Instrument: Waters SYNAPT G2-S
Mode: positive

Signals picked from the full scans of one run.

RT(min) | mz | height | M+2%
16.63 | 951.740 | 9.5e4 | -
16.63 | 759.646 | 8.9e4 | 13
16.63 | 880.744 | 7.6e4 | -
16.63 | 311.258 | 6.8e4 | -
16.63 | 597.487 | 5.7e4 | -
16.63 | 623.503 | 4.1e4 | -
16.68 | 780.707 | 1.7e6 | -
16.68 | 509.456 | 6.7e5 | 4
16.68 | 785.661 | 6.1e5 | -
16.68 | 801.636 | 3.7e5 | -
16.73 | 806.723 | 2.2e6 | -
16.73 | 535.472 | 1.1e6 | -
16.73 | 811.678 | 6.7e5 | -
16.73 | 827.651 | 4.7e5 | -
16.73 | 1005.828 | 9.3e4 | 21
16.73 | 561.560 | 8.3e4 | -
16.73 | 965.837 | 3.1e4 | -
16.73 | 1021.803 | 2.7e4 | -
16.78 | 832.738 | 8.5e5 | -
16.78 | 768.707 | 7.5e5 | 10
16.78 | 897.772 | 4.6e5 | -
16.78 | 561.487 | 2.5e5 | -
16.78 | 837.693 | 2.4e5 | -
16.78 | 773.662 | 2.2e5 | -
16.78 | 853.668 | 1.8e5 | -
16.78 | 789.636 | 1.5e5 | -
16.78 | 902.728 | 1.1e5 | -
16.78 | 858.753 | 1.1e5 | -
16.78 | 918.701 | 1.1e5 | -
16.78 | 535.544 | 8.3e4 | -
16.78 | 863.708 | 3.3e4 | -
16.78 | 879.684 | 2.8e4 | -
16.78 | 691.659 | 2.7e4 | -
16.83 | 846.754 | 4.2e6 | -
16.83 | 794.722 | 2.6e6 | -
16.83 | 523.472 | 1.3e6 | 4
16.83 | 851.709 | 8.0e5 | -
16.83 | 573.487 | 6.1e5 | -
16.83 | 867.683 | 5.7e5 | -
16.83 | 799.677 | 5.4e5 | -
16.83 | 815.652 | 3.5e5 | -
16.83 | 830.729 | 6.0e4 | -
16.83 | 870.690 | 2.8e4 | -
16.88 | 872.769 | 7.6e6 | 16
16.88 | 820.738 | 2.8e6 | -
16.88 | 922.785 | 2.8e6 | -
16.88 | 898.784 | 2.4e6 | -
16.88 | 877.725 | 1.5e6 | 13
16.88 | 893.698 | 1.2e6 | 16
16.88 | 855.742 | 1.2e6 | -
16.88 | 599.503 | 7.9e5 | -
16.88 | 601.518 | 6.0e5 | -
16.88 | 825.693 | 4.2e5 | -
16.88 | 927.740 | 3.7e5 | -
16.88 | 903.741 | 3.6e5 | -
16.88 | 943.714 | 3.6e5 | -
16.88 | 841.667 | 3.5e5 | -
16.88 | 948.800 | 3.1e5 | -
16.88 | 919.714 | 3.1e5 | 18
16.88 | 905.756 | 2.3e5 | -
16.88 | 882.761 | 1.6e5 | -
16.88 | 649.518 | 5.5e4 | -
16.88 | 969.726 | 5.1e4 | -
16.88 | 953.756 | 4.9e4 | -
16.96 | 782.723 | 1.2e6 | 10
16.96 | 787.678 | 2.7e5 | 11
16.96 | 803.652 | 1.8e5 | 18
16.96 | 549.558 | 2.9e4 | -
17.01 | 808.738 | 3.3e6 | -
17.01 | 834.754 | 2.8e6 | -
17.01 | 813.694 | 8.6e5 | -
17.01 | 839.709 | 8.2e5 | -
17.01 | 829.668 | 6.7e5 | 15
17.01 | 855.683 | 5.8e5 | -
17.01 | 929.756 | 2.4e5 | -
17.01 | 907.771 | 1.9e5 | -
17.01 | 946.732 | 1.2e5 | -
17.01 | 299.258 | 5.8e4 | -
17.01 | 625.519 | 4.9e4 | -
17.01 | 651.534 | 4.9e4 | -
17.01 | 587.503 | 4.1e4 | -
17.01 | 993.868 | 2.4e4 | -
17.06 | 860.769 | 8.5e5 | -
17.06 | 801.694 | 2.2e5 | 12
17.06 | 865.726 | 2.0e5 | -
17.06 | 881.700 | 1.6e5 | -
17.06 | 886.786 | 1.3e5 | -
17.06 | 891.740 | 3.2e4 | -
17.06 | 907.715 | 2.9e4 | -
17.11 | 796.738 | 1.1e6 | 10
17.11 | 817.668 | 1.5e5 | 18
17.11 | 589.592 | 5.3e4 | -
17.16 | 874.785 | 1.3e7 | 25
17.16 | 848.771 | 6.2e6 | -
17.16 | 601.520 | 4.8e6 | -
17.16 | 900.801 | 4.0e6 | 13
17.16 | 575.504 | 3.9e6 | -
17.16 | 822.754 | 3.4e6 | -
17.16 | 879.740 | 3.1e6 | 12
17.16 | 895.715 | 2.5e6 | 16
17.16 | 549.487 | 2.0e6 | -
17.16 | 853.724 | 9.8e5 | -
17.16 | 869.699 | 6.6e5 | -
17.16 | 905.757 | 4.9e5 | -
17.16 | 858.762 | 4.1e5 | -
17.16 | 921.730 | 3.7e5 | -
17.16 | 883.773 | 1.8e5 | -
17.16 | 339.289 | 1.2e5 | -
17.16 | 263.237 | 6.3e4 | -
17.16 | 337.275 | 3.3e4 | -
17.16 | 245.226 | 3.0e4 | -
17.16 | 577.485 | 2.3e4 | -
17.21 | 827.710 | 6.3e5 | -
17.21 | 843.683 | 5.3e5 | -
17.21 | 313.273 | 2.0e5 | -
17.21 | 1033.860 | 9.1e4 | 22
17.21 | 627.534 | 6.7e4 | -
17.21 | 1049.835 | 2.6e4 | -
17.26 | 810.754 | 1.8e6 | 11
17.26 | 926.816 | 2.0e5 | -
17.26 | 952.831 | 5.0e4 | -
17.31 | 836.769 | 4.1e6 | -
17.31 | 537.487 | 2.6e6 | 4
17.31 | 862.785 | 2.0e6 | -
17.31 | 563.503 | 1.4e6 | -
17.31 | 841.724 | 1.1e6 | -
17.31 | 857.699 | 7.8e5 | -
17.31 | 867.741 | 5.3e5 | -
17.31 | 815.709 | 5.2e5 | 12
17.31 | 888.801 | 4.7e5 | -
17.31 | 883.714 | 3.8e5 | 19
17.31 | 831.683 | 3.7e5 | -
17.31 | 589.519 | 2.4e5 | -
17.31 | 893.756 | 1.2e5 | -
17.31 | 909.731 | 9.5e4 | -
17.31 | 327.289 | 4.1e4 | -
17.31 | 860.705 | 3.2e4 | -
17.36 | 369.351 | 3.4e5 | -
17.36 | 914.816 | 5.5e4 | -
17.44 | 876.801 | 1.3e7 | 21
17.44 | 577.519 | 8.0e6 | -
17.44 | 603.534 | 5.7e6 | -
17.44 | 850.785 | 5.5e6 | -
17.44 | 902.816 | 4.5e6 | 13
17.44 | 881.756 | 3.0e6 | 12
17.44 | 551.503 | 3.0e6 | 5
17.44 | 897.730 | 2.3e6 | 16
17.44 | 824.768 | 1.9e6 | 11
17.44 | 907.772 | 6.5e5 | -
17.44 | 923.745 | 4.4e5 | -
17.44 | 829.724 | 4.0e5 | 12
17.44 | 845.699 | 2.8e5 | 17
17.44 | 885.787 | 8.2e4 | -
17.44 | 265.253 | 5.8e4 | -
17.44 | 247.242 | 2.5e4 | -
17.49 | 855.741 | 9.4e5 | -
17.49 | 871.714 | 6.6e5 | -
17.49 | 928.831 | 1.9e5 | -
17.49 | 629.550 | 6.7e4 | -
17.49 | 341.304 | 4.6e4 | -
17.49 | 933.786 | 4.2e4 | -
17.49 | 949.759 | 3.7e4 | -
17.49 | 1061.890 | 2.5e4 | -
17.54 | 838.784 | 1.5e6 | 11
17.54 | 591.606 | 8.5e4 | -
17.54 | 954.848 | 2.8e4 | -
17.59 | 864.799 | 1.8e6 | -
17.59 | 565.518 | 1.2e6 | 5
17.59 | 890.817 | 8.2e5 | -
17.59 | 591.534 | 5.6e5 | -
17.59 | 869.756 | 5.2e5 | -
17.59 | 843.740 | 4.9e5 | 12
17.59 | 885.730 | 3.8e5 | -
17.59 | 859.714 | 3.2e5 | -
17.59 | 895.772 | 2.2e5 | -
17.59 | 911.744 | 1.8e5 | -
17.59 | 916.831 | 1.3e5 | -
17.59 | 617.550 | 5.7e4 | -
17.59 | 921.787 | 3.8e4 | -
17.59 | 937.761 | 3.3e4 | -
17.64 | 563.540 | 9.2e4 | -
17.64 | 589.555 | 4.6e4 | -
17.64 | 537.525 | 2.9e4 | -
17.64 | 839.744 | 2.6e4 | -
17.64 | 942.847 | 2.6e4 | -
17.69 | 904.831 | 2.7e6 | -
17.69 | 909.787 | 7.2e5 | -
17.69 | 925.761 | 5.1e5 | -
17.69 | 369.351 | 4.7e5 | -
17.69 | 930.847 | 4.0e5 | -
17.69 | 631.565 | 3.6e5 | -
17.69 | 935.802 | 1.0e5 | -
17.69 | 951.776 | 8.0e4 | -
17.74 | 878.816 | 2.4e6 | -
17.74 | 579.534 | 1.9e6 | 5
17.74 | 852.800 | 1.6e6 | 11
17.74 | 605.550 | 1.3e6 | -
17.74 | 883.771 | 7.4e5 | -
17.74 | 899.745 | 5.8e5 | -
17.74 | 857.755 | 5.1e5 | 12
17.74 | 873.729 | 3.4e5 | 17
17.74 | 956.862 | 4.7e4 | -
17.74 | 681.601 | 2.9e4 | -
17.74 | 577.555 | 2.9e4 | -
17.74 | 551.539 | 2.5e4 | -
17.84 | 892.832 | 5.4e5 | -
17.84 | 866.816 | 4.4e5 | -
17.84 | 918.847 | 2.4e5 | -
17.84 | 593.549 | 2.4e5 | 7
17.84 | 897.786 | 2.0e5 | -
17.84 | 871.769 | 1.6e5 | 19
17.84 | 913.761 | 1.6e5 | -
17.84 | 887.745 | 1.2e5 | -
17.84 | 619.566 | 8.9e4 | -
17.84 | 923.802 | 7.6e4 | -
17.84 | 939.777 | 6.3e4 | -
17.92 | 591.570 | 1.1e5 | -
17.92 | 565.554 | 7.7e4 | -
17.92 | 944.862 | 5.4e4 | -
17.97 | 633.580 | 2.1e5 | -
17.97 | 659.596 | 6.0e4 | -
18.02 | 906.848 | 1.0e6 | -
18.02 | 880.831 | 6.3e5 | 14
18.02 | 932.863 | 5.2e5 | -
18.02 | 607.565 | 3.9e5 | 7
18.02 | 911.802 | 3.1e5 | -
18.02 | 635.596 | 3.1e5 | -
18.02 | 927.776 | 2.4e5 | -
18.02 | 885.786 | 2.2e5 | 17
18.02 | 901.761 | 1.7e5 | 22
18.02 | 958.879 | 1.4e5 | -
18.02 | 937.818 | 1.4e5 | -
18.02 | 953.792 | 1.2e5 | -
18.02 | 963.833 | 4.3e4 | -
18.02 | 979.807 | 4.0e4 | -
18.02 | 984.894 | 3.2e4 | -
18.02 | 579.569 | 3.2e4 | -
18.07 | 661.612 | 3.0e5 | -
18.12 | 920.862 | 8.1e5 | -
18.12 | 946.879 | 3.7e5 | -
18.12 | 649.612 | 3.6e5 | 8
18.12 | 894.847 | 3.4e5 | -
18.12 | 925.818 | 2.4e5 | -
18.12 | 941.792 | 2.0e5 | -
18.12 | 899.800 | 1.3e5 | -
18.12 | 621.581 | 1.3e5 | -
18.12 | 951.834 | 1.1e5 | -
18.12 | 915.776 | 1.1e5 | -
18.12 | 967.808 | 1.0e5 | -
18.12 | 647.596 | 9.0e4 | -
18.12 | 972.894 | 6.0e4 | -
18.17 | 675.627 | 2.2e5 | -
18.17 | 593.585 | 6.9e4 | -
18.17 | 619.601 | 4.1e4 | -
18.22 | 908.864 | 8.1e5 | 14
18.22 | 607.566 | 2.7e5 | -
18.22 | 913.818 | 2.6e5 | 15
18.22 | 929.792 | 1.9e5 | 23
18.22 | 636.599 | 1.2e5 | -
18.22 | 986.910 | 1.1e5 | -
18.22 | 687.627 | 5.0e4 | -
18.22 | 991.864 | 3.3e4 | -
18.22 | 1007.839 | 3.2e4 | -
18.22 | 1012.926 | 2.4e4 | -
18.27 | 934.879 | 1.4e6 | -
18.27 | 663.628 | 8.3e5 | 7
18.27 | 960.894 | 6.3e5 | -
18.27 | 939.834 | 3.8e5 | -
18.27 | 955.807 | 3.2e5 | -
18.27 | 965.850 | 1.7e5 | -
18.27 | 981.824 | 1.5e5 | -
18.27 | 690.647 | 1.3e5 | -
18.27 | 425.399 | 3.5e4 | -
18.32 | 948.895 | 8.6e5 | -
18.32 | 922.878 | 6.4e5 | 15
18.32 | 953.849 | 2.6e5 | -
18.32 | 969.823 | 2.2e5 | -
18.32 | 927.833 | 1.9e5 | 19
18.32 | 943.808 | 1.5e5 | -
18.40 | 974.910 | 3.2e5 | -
18.40 | 979.865 | 8.4e4 | -
18.40 | 995.839 | 7.4e4 | -
18.40 | 1000.925 | 4.7e4 | -
18.45 | 962.909 | 1.0e6 | -
18.45 | 936.893 | 7.6e5 | 15
18.45 | 988.925 | 4.1e5 | -
18.45 | 689.643 | 3.0e5 | -
18.45 | 967.864 | 2.8e5 | -
18.45 | 983.839 | 2.5e5 | -
18.45 | 941.849 | 2.3e5 | 16
18.45 | 957.822 | 1.9e5 | 23
18.45 | 1009.855 | 9.2e4 | -
18.45 | 1014.940 | 8.2e4 | -
18.45 | 715.659 | 3.5e4 | -
18.50 | 691.658 | 4.6e5 | -
18.50 | 993.879 | 1.1e5 | -
18.56 | 976.925 | 6.7e5 | -
18.56 | 950.909 | 6.4e5 | 16
18.56 | 677.643 | 5.0e5 | 9
18.56 | 1002.941 | 2.0e5 | -
18.56 | 981.881 | 1.9e5 | -
18.56 | 955.865 | 1.9e5 | 19
18.56 | 971.839 | 1.6e5 | -
18.56 | 703.658 | 1.6e5 | -
18.56 | 997.855 | 1.5e5 | -
18.56 | 1007.896 | 5.5e4 | -
18.56 | 1023.871 | 5.1e4 | -
18.56 | 1028.956 | 4.5e4 | -
18.66 | 990.940 | 4.6e5 | -
18.66 | 964.925 | 3.9e5 | 16
18.66 | 1016.956 | 2.1e5 | -
18.66 | 692.663 | 1.9e5 | -
18.66 | 717.674 | 1.6e5 | -
18.66 | 995.895 | 1.2e5 | -
18.66 | 969.880 | 1.2e5 | -
18.66 | 1011.869 | 1.1e5 | -
18.66 | 985.854 | 1.1e5 | -
18.66 | 1042.972 | 9.4e4 | -
18.66 | 1021.911 | 6.5e4 | -
18.66 | 1037.885 | 5.9e4 | -
18.66 | 1068.987 | 4.9e4 | -
18.66 | 743.690 | 3.7e4 | -
18.71 | 719.689 | 1.5e5 | 11
18.71 | 745.705 | 7.3e4 | -
18.71 | 771.721 | 4.3e4 | -
18.76 | 978.941 | 2.5e5 | 20
18.76 | 1004.957 | 2.2e5 | -
18.76 | 705.674 | 2.2e5 | 10
18.76 | 1030.973 | 1.1e5 | -
18.76 | 983.895 | 8.5e4 | -
18.76 | 999.869 | 7.3e4 | -
18.76 | 1009.912 | 6.9e4 | -
18.76 | 731.690 | 6.6e4 | -
18.76 | 1025.886 | 6.6e4 | -
18.76 | 891.803 | 5.2e4 | -
18.76 | 1056.986 | 4.3e4 | -
18.76 | 759.721 | 3.9e4 | -
18.81 | 1071.003 | 5.6e4 | -
18.81 | 733.705 | 5.2e4 | -
18.81 | 1097.018 | 3.6e4 | -
18.89 | 1018.971 | 1.7e5 | -
18.89 | 992.955 | 1.7e5 | -
18.89 | 1044.988 | 1.1e5 | -
18.89 | 1023.927 | 5.6e4 | -
18.89 | 997.908 | 5.4e4 | -
18.89 | 1039.902 | 5.2e4 | -
18.89 | 1013.881 | 4.5e4 | -
18.89 | 1049.943 | 3.7e4 | -
18.94 | 1032.988 | 1.0e5 | -
18.94 | 105.034 | 8.4e4 | -
18.94 | 1006.968 | 6.8e4 | -
18.94 | 1059.003 | 6.8e4 | -
18.94 | 919.833 | 4.7e4 | -
18.94 | 747.720 | 4.4e4 | -
18.94 | 1053.917 | 3.4e4 | -
18.94 | 1037.942 | 3.3e4 | -
18.94 | 1027.897 | 2.4e4 | -
18.99 | 1011.924 | 2.9e4 | -
18.99 | 679.511 | 2.9e4 | -
18.99 | 761.736 | 2.3e4 | -
19.04 | 1047.003 | 9.6e4 | 26
19.04 | 1073.018 | 7.5e4 | -
19.04 | 773.737 | 6.7e4 | -
19.04 | 1051.959 | 3.7e4 | -
19.04 | 1067.931 | 3.1e4 | -
19.04 | 1099.032 | 3.1e4 | -
19.04 | 799.751 | 3.0e4 | -
19.04 | 801.766 | 2.5e4 | -
19.09 | 149.060 | 2.1e5 | -
19.09 | 237.083 | 6.1e4 | -
19.09 | 1020.983 | 4.9e4 | -
19.09 | 1025.940 | 3.1e4 | -
19.09 | 1087.032 | 2.4e4 | -
19.14 | 338.342 | 4.1e5 | -
19.14 | 195.036 | 2.6e5 | -
19.14 | 1061.018 | 5.0e4 | -
19.14 | 701.493 | 4.0e4 | -
19.14 | 116.968 | 3.9e4 | -
19.14 | 1035.003 | 3.5e4 | -
19.14 | 321.315 | 2.6e4 | -
19.24 | 413.266 | 9.1e4 | -
19.24 | 332.332 | 8.1e4 | -
19.24 | 441.298 | 6.0e4 | -
19.24 | 360.362 | 3.8e4 | -
19.24 | 1075.033 | 3.3e4 | -
19.37 | 429.240 | 4.6e4 | -
19.37 | 457.271 | 3.0e4 | -
19.42 | 533.340 | 2.7e4 | -
19.42 | 555.353 | 2.6e4 | -
19.42 | 577.366 | 2.6e4 | -
